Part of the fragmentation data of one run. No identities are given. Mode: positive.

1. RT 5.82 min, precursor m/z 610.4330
114.092|479
228.160|319
424.848|999
438.345|382
538.407|541
539.436|585
601.443|417
601.467|386
601.947|361
602.458|423

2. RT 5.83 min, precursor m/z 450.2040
81.072|380
149.098|543
314.252|358
327.664|467
351.192|532
369.217|456
378.822|619
389.244|999
394.779|598
399.312|380

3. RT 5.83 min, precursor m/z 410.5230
114.089|401
156.105|471
161.107|522
238.192|532
346.257|999
352.218|451
365.747|712
371.187|431
392.326|461
393.223|682

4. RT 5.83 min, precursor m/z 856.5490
133.096|96
177.110|87
231.154|87
484.762|119
500.191|97
569.027|85
711.265|99
733.476|85
839.521|999
840.524|366

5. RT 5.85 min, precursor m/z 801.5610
130.071|22
666.497|28
672.890|12
690.384|11
691.150|36
701.243|14
718.040|24
729.399|14
767.195|10
801.565|999

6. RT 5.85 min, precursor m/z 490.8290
114.089|999
114.096|664
228.163|439
268.237|964
304.125|448
313.276|508
333.784|715
376.263|672
378.332|861
433.235|749

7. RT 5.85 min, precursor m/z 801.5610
323.142|14
569.643|16
582.403|14
615.542|13
638.456|22
677.731|15
697.071|23
771.361|16
786.181|20
801.568|999

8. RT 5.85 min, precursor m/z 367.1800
207.099|439
227.096|999
249.125|850
267.159|476
309.171|541
310.179|736
326.214|411
336.199|467
349.196|402
367.181|961

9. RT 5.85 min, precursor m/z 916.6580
561.393|29
583.409|17
649.829|26
679.582|18
733.084|17
742.501|15
747.387|21
840.627|22
871.205|16
916.651|999

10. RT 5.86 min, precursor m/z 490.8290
114.090|999
114.095|388
121.103|462
165.066|431
265.205|401
284.722|411
352.776|762
358.236|391
470.344|532
473.257|562

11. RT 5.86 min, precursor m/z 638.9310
313.125|932
392.307|519
456.661|386
457.248|386
504.391|613
537.605|439
567.424|506
572.342|493
616.810|999
625.458|506

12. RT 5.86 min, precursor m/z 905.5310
648.534|33
686.465|18
688.487|17
728.786|21
761.939|16
762.016|25
822.926|20
857.179|15
888.013|19
905.530|999

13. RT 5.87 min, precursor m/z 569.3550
114.091|483
169.106|924
288.216|741
324.752|558
333.192|483
414.121|397
421.246|430
429.755|999
523.394|494
551.293|397

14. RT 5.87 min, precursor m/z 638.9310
284.209|915
430.293|643
463.149|745
536.801|796
582.667|999
597.383|847
604.321|711
613.432|965
621.454|779
627.757|762

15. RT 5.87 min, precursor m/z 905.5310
576.187|32
713.815|32
742.821|31
756.958|32
824.052|47
839.789|85
873.797|37
876.855|36
893.285|31
905.520|999

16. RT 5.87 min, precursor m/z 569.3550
114.095|485
314.275|505
396.742|776
437.032|458
483.737|952
508.905|752
509.353|999
509.803|611
542.233|552
551.409|458

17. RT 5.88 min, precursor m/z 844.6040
230.109|463
312.139|753
386.204|565
436.041|478
620.181|695
660.954|463
703.830|434
750.379|449
765.811|999
837.450|434

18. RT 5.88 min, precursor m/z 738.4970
322.225|691
367.129|673
446.911|634
582.076|749
595.883|595
623.442|807
637.143|999
646.395|653
694.788|595
715.880|960

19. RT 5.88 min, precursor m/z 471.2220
99.084|435
131.030|646
279.714|423
296.267|999
301.093|505
386.273|494
393.262|470
397.172|529
398.711|646
442.238|787

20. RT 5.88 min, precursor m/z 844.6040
232.976|886
287.114|641
435.864|509
465.729|716
624.300|565
741.638|528
800.472|622
801.791|999
818.411|603
833.714|584

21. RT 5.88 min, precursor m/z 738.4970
293.070|25
471.391|25
519.520|23
577.919|27
615.430|37
653.254|55
678.446|32
724.313|24
730.996|40
738.500|999

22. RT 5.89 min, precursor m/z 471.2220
99.049|540
112.082|367
114.091|438
132.106|856
220.958|469
267.031|377
317.190|479
367.051|377
399.316|367
438.243|999

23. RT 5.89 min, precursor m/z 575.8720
277.235|630
304.130|599
351.745|938
384.209|507
412.194|784
436.315|538
463.319|830
503.740|692
519.395|615
534.236|999

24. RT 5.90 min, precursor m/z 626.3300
269.864|999
480.334|526
541.721|670
542.161|592
550.443|842
604.336|605
611.396|670
616.780|802
617.916|749
618.982|460

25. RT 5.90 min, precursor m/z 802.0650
314.186|13
586.330|17
607.929|12
699.892|11
724.128|11
745.783|14
751.970|12
779.566|18
785.357|12
802.070|999

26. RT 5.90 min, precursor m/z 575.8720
204.101|406
362.891|483
425.260|373
427.190|560
427.323|626
438.256|801
442.297|516
500.308|439
558.095|461
559.265|999

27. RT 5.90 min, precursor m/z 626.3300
438.228|316
449.830|999
465.246|623
546.026|299
555.907|965
591.348|538
604.357|640
604.896|299
608.829|333
610.301|333

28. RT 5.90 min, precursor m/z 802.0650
508.249|18
614.030|26
618.755|22
621.354|20
689.302|21
726.064|20
779.466|18
781.018|21
793.235|17
802.065|999

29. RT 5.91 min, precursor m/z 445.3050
93.078|143
100.121|100
114.091|999
114.097|418
166.123|145
227.178|153
228.151|115
268.714|134
309.253|186
435.338|183

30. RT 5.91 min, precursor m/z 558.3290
89.062|117
114.092|135
215.127|999
216.138|79
259.152|117
303.182|333
329.100|75
347.210|132
472.987|130
530.249|160

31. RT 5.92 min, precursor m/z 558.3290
192.141|160
210.150|206
215.126|999
259.150|351
266.208|188
429.271|150
436.326|163
496.355|308
547.041|155
558.334|227

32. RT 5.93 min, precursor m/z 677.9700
241.159|580
549.406|923
605.931|534
606.450|615
612.460|536
651.506|650
668.973|941
669.495|999
669.972|627
671.396|905

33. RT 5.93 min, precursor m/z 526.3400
114.097|564
223.156|535
228.160|811
258.179|564
371.207|550
463.291|564
468.262|535
491.346|608
495.755|999
510.266|521

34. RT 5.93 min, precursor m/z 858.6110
334.183|21
459.693|14
628.778|17
667.266|13
710.950|13
723.288|23
769.663|13
825.937|14
850.142|25
858.610|999

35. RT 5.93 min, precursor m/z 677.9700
341.246|100
454.316|78
520.896|96
605.450|131
620.688|111
668.999|79
669.460|80
669.479|90
669.979|141
677.973|999

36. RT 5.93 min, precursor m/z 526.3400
112.110|525
114.094|604
114.102|569
245.194|999
297.252|574
313.169|550
332.082|700
354.272|562
425.188|612
492.278|600

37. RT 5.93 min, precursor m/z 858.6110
471.105|18
531.018|20
579.000|32
640.868|23
655.188|30
739.756|19
782.487|24
793.295|22
841.398|21
858.609|999

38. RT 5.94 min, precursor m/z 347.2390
147.096|41
165.102|399
165.109|169
183.113|279
247.179|100
248.162|45
251.219|42
265.191|999
266.200|102
268.046|49

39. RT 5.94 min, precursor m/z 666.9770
594.442|415
594.946|511
595.454|751
602.954|775
608.532|384
636.474|407
657.994|999
658.022|735
658.481|823
658.982|907

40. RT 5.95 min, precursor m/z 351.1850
165.026|372
193.087|470
193.099|490
225.181|333
233.115|901
237.096|372
265.115|813
291.160|406
293.170|999
333.195|382

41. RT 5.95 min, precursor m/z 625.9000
354.245|500
382.202|467
437.023|369
445.225|413
446.975|999
480.275|358
488.870|890
553.354|337
563.296|358
578.879|879

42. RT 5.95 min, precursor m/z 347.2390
137.105|117
165.105|600
165.114|137
166.099|71
183.112|621
183.121|191
247.179|101
247.191|83
265.192|999
266.195|117

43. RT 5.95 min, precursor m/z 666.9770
512.006|350
585.950|230
594.453|393
594.945|220
657.497|273
657.995|211
658.492|999
658.984|240
661.813|412
662.100|216

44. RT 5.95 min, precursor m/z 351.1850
219.136|337
239.057|273
275.197|291
278.148|674
293.168|665
313.787|328
333.206|410
334.200|328
334.235|483
351.181|999

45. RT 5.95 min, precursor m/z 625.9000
133.081|462
184.080|430
332.098|473
427.745|408
489.272|484
499.376|537
502.386|999
531.704|419
568.906|430
582.327|419

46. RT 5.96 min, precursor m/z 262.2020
88.076|98
88.080|169
97.108|190
117.037|344
118.093|96
176.113|96
188.114|108
214.217|999
232.113|99
244.220|152

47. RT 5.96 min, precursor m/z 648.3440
166.048|703
178.126|633
181.016|492
269.107|506
403.423|422
409.196|999
424.879|534
543.260|506
548.360|464
639.893|591

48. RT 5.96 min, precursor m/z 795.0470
326.284|25
482.371|25
562.796|52
604.813|26
625.242|26
658.956|95
659.873|25
660.510|22
777.444|22
795.051|999

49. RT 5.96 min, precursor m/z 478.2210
112.109|678
112.114|831
207.072|797
213.200|949
251.088|708
325.149|746
336.243|734
379.280|683
380.235|999
447.246|860

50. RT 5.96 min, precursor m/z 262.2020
82.032|225
97.035|168
136.039|201
143.092|172
154.101|102
157.097|106
180.156|254
214.216|999
235.080|147
244.221|274

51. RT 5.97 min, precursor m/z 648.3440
112.110|108
335.089|111
449.999|142
483.835|108
580.758|94
583.198|105
625.441|199
627.215|108
628.586|102
648.344|999

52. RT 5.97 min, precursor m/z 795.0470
488.738|19
492.168|28
600.671|20
642.340|26
651.582|20
715.430|24
718.058|19
719.774|19
730.368|30
795.047|999

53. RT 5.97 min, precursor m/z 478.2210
112.116|747
114.092|602
210.147|575
322.745|602
333.278|575
336.135|753
344.254|685
381.802|862
400.295|999
430.308|575

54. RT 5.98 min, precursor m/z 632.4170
227.168|640
341.029|655
432.339|700
528.598|536
549.190|760
557.737|640
563.310|670
568.951|700
575.924|596
623.428|999

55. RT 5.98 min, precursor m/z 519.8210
219.191|285
220.203|196
251.104|178
253.148|218
367.962|252
434.336|407
480.246|181
486.272|999
486.769|355
502.240|281

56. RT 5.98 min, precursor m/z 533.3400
332.202|382
350.779|471
372.302|999
417.779|382
451.714|414
480.758|390
497.761|333
510.269|520
516.276|414
525.277|373

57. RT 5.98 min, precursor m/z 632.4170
135.073|677
164.922|693
194.154|516
354.188|612
541.120|564
559.939|629
566.908|741
576.269|773
583.911|999
584.796|661

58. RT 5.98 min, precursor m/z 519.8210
114.089|344
253.061|246
324.767|304
330.758|238
331.272|334
455.821|583
486.266|654
486.282|999
509.400|235
512.703|279

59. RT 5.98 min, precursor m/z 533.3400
114.092|526
114.100|730
294.224|692
326.298|768
380.931|679
422.703|692
466.315|525
498.250|474
500.267|838
533.334|999

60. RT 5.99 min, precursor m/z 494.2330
116.057|743
124.115|611
151.115|869
169.098|999
181.126|907
218.193|925
357.759|684
369.260|703
470.789|592
480.834|611

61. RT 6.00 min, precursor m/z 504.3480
114.087|610
196.166|663
209.170|684
305.164|756
309.761|768
340.757|999
360.306|620
431.832|589
483.278|999
487.198|673

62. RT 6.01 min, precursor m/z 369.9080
114.093|999
148.127|117
155.131|111
196.164|128
204.103|160
209.160|109
213.207|152
249.187|163
271.187|310
351.283|111

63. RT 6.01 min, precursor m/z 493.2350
114.091|908
114.097|475
116.053|999
207.065|271
229.066|271
265.109|507
304.191|554
311.098|373
315.169|265
368.237|355

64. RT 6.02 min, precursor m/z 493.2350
110.077|189
114.087|220
149.026|399
223.047|204
229.073|216
265.108|999
266.121|363
269.094|220
305.159|182
464.213|325

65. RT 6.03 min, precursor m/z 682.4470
133.986|362
340.835|461
478.757|713
506.718|406
588.961|395
599.034|999
602.248|428
625.496|977
639.346|417
675.464|933

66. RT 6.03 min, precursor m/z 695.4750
370.070|535
544.912|999
579.173|535
604.339|535
613.855|624
653.482|553
666.973|589
686.885|500
688.017|535
689.818|909

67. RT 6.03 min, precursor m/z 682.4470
133.090|709
255.028|512
266.172|578
478.760|447
568.061|512
594.404|500
609.321|447
632.799|552
659.768|473
674.375|999

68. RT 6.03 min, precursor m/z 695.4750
341.270|727
448.963|518
495.575|838
563.174|727
595.168|555
596.535|654
635.230|579
673.479|481
674.965|999
685.815|555

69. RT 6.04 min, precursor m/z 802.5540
226.078|8
282.143|9
381.093|8
540.754|9
704.477|7
745.529|8
753.265|14
767.154|8
767.413|12
802.560|999

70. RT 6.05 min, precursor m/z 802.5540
321.150|18
503.067|12
662.413|19
712.233|12
745.541|12
758.326|19
767.061|12
769.084|8
779.473|28
802.562|999

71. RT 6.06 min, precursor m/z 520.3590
114.093|625
153.101|174
210.153|236
210.164|184
266.185|191
341.244|216
416.335|287
474.895|219
501.873|396
520.356|999

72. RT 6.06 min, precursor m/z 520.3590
114.092|999
210.158|307
212.169|366
214.207|552
242.166|304
265.233|453
392.220|323
434.169|347
477.792|304
517.873|310

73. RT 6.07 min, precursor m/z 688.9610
117.135|23
393.811|15
416.221|43
467.228|31
516.765|16
575.302|18
594.180|18
628.258|19
653.236|15
688.970|999

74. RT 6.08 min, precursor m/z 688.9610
133.084|480
143.071|692
188.100|778
381.296|576
394.214|394
539.864|423
623.936|538
642.790|999
660.661|384
684.726|595

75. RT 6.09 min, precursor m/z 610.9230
228.175|704
341.244|755
423.326|965
455.332|758
465.872|946
488.374|651
529.404|617
538.913|896
601.940|999
602.436|697

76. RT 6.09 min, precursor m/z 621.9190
196.168|419
210.149|470
436.311|430
467.235|450
492.854|999
493.345|462
549.891|912
571.307|531
604.764|381
621.912|571

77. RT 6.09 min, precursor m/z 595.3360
114.089|645
228.158|371
288.961|486
524.242|539
542.096|999
549.272|433
555.276|442
565.790|398
567.413|477
589.781|486

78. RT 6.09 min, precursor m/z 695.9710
121.068|25
224.148|20
533.529|24
611.893|19
623.920|21
650.443|25
654.440|25
674.031|21
679.275|26
695.981|999

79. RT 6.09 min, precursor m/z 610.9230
227.099|303
341.248|328
358.278|299
453.848|277
453.861|343
538.421|418
545.914|262
601.937|999
602.434|481
610.917|397

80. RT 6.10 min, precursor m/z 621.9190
189.108|475
228.170|999
341.254|524
363.786|849
466.700|538
501.371|916
549.398|941
549.418|655
549.906|798
612.933|809

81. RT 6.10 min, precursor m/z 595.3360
121.108|999
210.148|544
339.094|484
358.062|765
443.339|484
464.947|656
522.538|890
539.259|624
579.396|671
586.971|624

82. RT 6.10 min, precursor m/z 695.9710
496.212|50
550.292|98
552.620|64
566.190|54
636.281|79
645.167|51
655.155|77
655.326|76
660.463|56
695.971|999

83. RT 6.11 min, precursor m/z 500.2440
114.089|999
291.239|548
345.014|564
347.155|999
406.721|854
418.259|564
436.270|580
460.232|806
471.227|564
471.253|645

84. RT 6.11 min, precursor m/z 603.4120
198.151|601
276.124|511
341.245|601
408.284|636
473.758|579
517.149|511
524.375|692
526.411|579
560.427|806
586.357|999

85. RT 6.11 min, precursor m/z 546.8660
100.119|999
114.091|558
207.064|558
219.140|661
354.244|558
365.133|794
500.022|984
519.257|558
528.899|676
529.395|544

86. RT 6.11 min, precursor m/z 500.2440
114.089|599
166.062|505
169.134|400
302.690|705
327.761|411
329.041|670
367.156|776
418.053|999
418.240|411
419.088|552

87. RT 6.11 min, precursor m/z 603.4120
228.159|711
406.300|923
436.264|621
480.355|878
530.761|621
539.779|621
548.759|999
554.426|590
555.722|832
575.394|938

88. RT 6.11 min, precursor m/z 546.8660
112.115|604
266.210|654
280.102|900
313.235|567
323.250|580
444.668|740
451.179|679
491.365|839
519.128|999
527.055|555

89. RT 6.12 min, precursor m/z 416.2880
114.090|651
114.097|999
115.100|748
201.165|869
201.174|447
229.163|634
230.165|413
310.254|568
334.232|731
399.308|499

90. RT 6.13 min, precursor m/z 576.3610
114.093|561
333.265|629
379.274|602
396.222|616
407.249|999
427.276|520
429.834|712
476.919|835
495.033|548
560.374|493

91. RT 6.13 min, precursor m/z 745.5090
249.174|18
477.474|15
497.218|12
621.204|22
637.904|10
695.533|15
714.028|15
723.893|13
736.848|10
745.517|999

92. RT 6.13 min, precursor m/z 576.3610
150.134|605
156.113|566
251.169|592
261.143|815
294.204|697
469.426|578
476.304|999
519.748|750
554.819|881
565.459|723

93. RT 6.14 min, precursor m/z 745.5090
338.056|18
366.054|20
371.194|14
576.276|18
583.174|16
645.611|16
653.548|21
659.867|21
679.365|18
745.514|999

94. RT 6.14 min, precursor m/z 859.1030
140.070|9
177.049|12
598.939|43
599.873|13
609.036|8
614.286|13
686.777|9
767.341|8
808.527|9
859.107|999

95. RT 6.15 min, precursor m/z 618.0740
189.083|666
397.308|999
423.504|851
461.347|654
471.789|518
487.130|518
525.233|481
532.888|518
563.737|913
576.426|901

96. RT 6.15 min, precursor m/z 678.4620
228.155|260
439.181|307
476.874|343
547.384|290
605.935|786
612.449|999
613.427|337
661.835|254
669.467|810
669.975|520

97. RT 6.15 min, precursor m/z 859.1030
360.189|15
587.864|17
615.219|21
615.761|19
663.864|16
767.343|16
784.857|19
805.463|24
829.447|21
859.101|999

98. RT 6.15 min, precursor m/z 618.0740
96.051|649
228.157|749
297.261|815
342.265|599
450.679|999
454.016|865
503.904|682
519.207|916
551.688|599
580.419|716

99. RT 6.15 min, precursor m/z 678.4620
228.159|190
350.183|172
519.818|241
548.938|205
549.406|454
549.903|464
606.442|395
669.468|304
670.465|187
678.457|999

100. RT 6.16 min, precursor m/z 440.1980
113.112|568
114.092|506
209.171|627
249.105|506
262.185|592
292.125|999
292.728|715
323.234|814
326.281|962
399.739|530

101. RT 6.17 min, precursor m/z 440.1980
89.064|666
101.067|411
116.086|999
144.092|377
209.052|688
219.084|599
355.009|566
359.162|533
383.209|488
423.227|411

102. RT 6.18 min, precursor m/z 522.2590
114.091|634
197.188|713
295.171|634
351.760|952
385.127|745
395.667|745
440.193|587
479.008|729
495.354|856
514.856|999

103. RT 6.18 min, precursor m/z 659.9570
133.096|772
514.380|651
572.894|575
577.022|787
613.094|666
617.310|636
631.920|999
641.411|681
642.290|606
656.012|863

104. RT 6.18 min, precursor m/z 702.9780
127.074|606
151.056|557
339.214|573
515.343|852
593.873|770
601.056|557
607.343|999
608.178|541
635.808|705
685.175|590

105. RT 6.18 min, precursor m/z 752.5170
143.111|551
170.955|320
571.695|384
627.818|346
632.805|423
636.743|359
651.468|359
666.916|410
671.478|461
739.425|999

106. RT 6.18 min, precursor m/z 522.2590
114.090|999
264.202|404
281.106|415
291.160|348
383.047|640
408.174|382
421.267|393
436.334|415
510.399|696
512.275|483

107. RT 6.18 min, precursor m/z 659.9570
245.139|422
471.129|464
483.956|872
521.138|703
544.363|520
572.786|858
581.353|563
587.430|999
588.442|802
611.141|464

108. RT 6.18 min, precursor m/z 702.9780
259.155|340
323.130|536
471.522|999
513.063|361
557.433|608
587.802|567
610.464|546
660.475|381
675.397|876
688.449|350

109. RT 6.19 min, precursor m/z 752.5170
229.201|586
268.204|999
330.139|655
427.317|500
477.782|517
496.257|517
569.508|603
583.862|930
660.961|482
661.807|551

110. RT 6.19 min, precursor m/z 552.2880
100.077|263
112.117|245
114.090|999
324.755|251
419.288|371
423.806|233
437.013|263
441.774|227
495.144|299
543.875|383

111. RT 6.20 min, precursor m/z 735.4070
228.172|51
552.823|37
567.275|46
610.439|49
612.935|35
660.501|44
688.920|32
726.505|77
727.453|33
735.411|999

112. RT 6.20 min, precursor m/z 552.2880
228.160|999
542.725|826

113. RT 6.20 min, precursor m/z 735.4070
556.888|999
584.098|204
592.219|193
605.935|216
681.398|234
724.527|380
726.532|368
726.837|438
727.425|187
730.741|257

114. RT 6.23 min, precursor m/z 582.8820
389.949|440
401.221|428
403.222|999
410.303|404
439.984|452
449.007|951
509.255|571
519.380|749
560.287|511
562.916|428

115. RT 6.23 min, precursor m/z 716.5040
257.116|28
337.231|20
495.298|22
566.440|22
582.896|17
621.632|53
652.213|18
663.245|16
708.473|19
716.514|999

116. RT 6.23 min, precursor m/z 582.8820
197.133|554
269.098|999
383.695|446
436.966|958
490.933|540
507.949|486
534.717|581
554.060|540
575.281|945
577.380|702

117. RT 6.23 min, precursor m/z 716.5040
112.112|38
410.163|24
533.392|19
598.427|21
598.460|22
627.383|20
641.426|20
663.685|23
699.400|31
716.512|999

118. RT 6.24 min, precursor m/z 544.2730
389.806|339
394.208|398
400.303|553
424.731|368
442.847|698
445.345|417
462.956|349
517.825|349
522.275|417
527.392|999

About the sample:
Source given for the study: cover crops
Preparation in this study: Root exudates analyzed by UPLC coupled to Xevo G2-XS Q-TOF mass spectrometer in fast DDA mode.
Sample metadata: material: root exudate
Project: CoverCrop RootExudates LCMS/MS DDA
MassIVE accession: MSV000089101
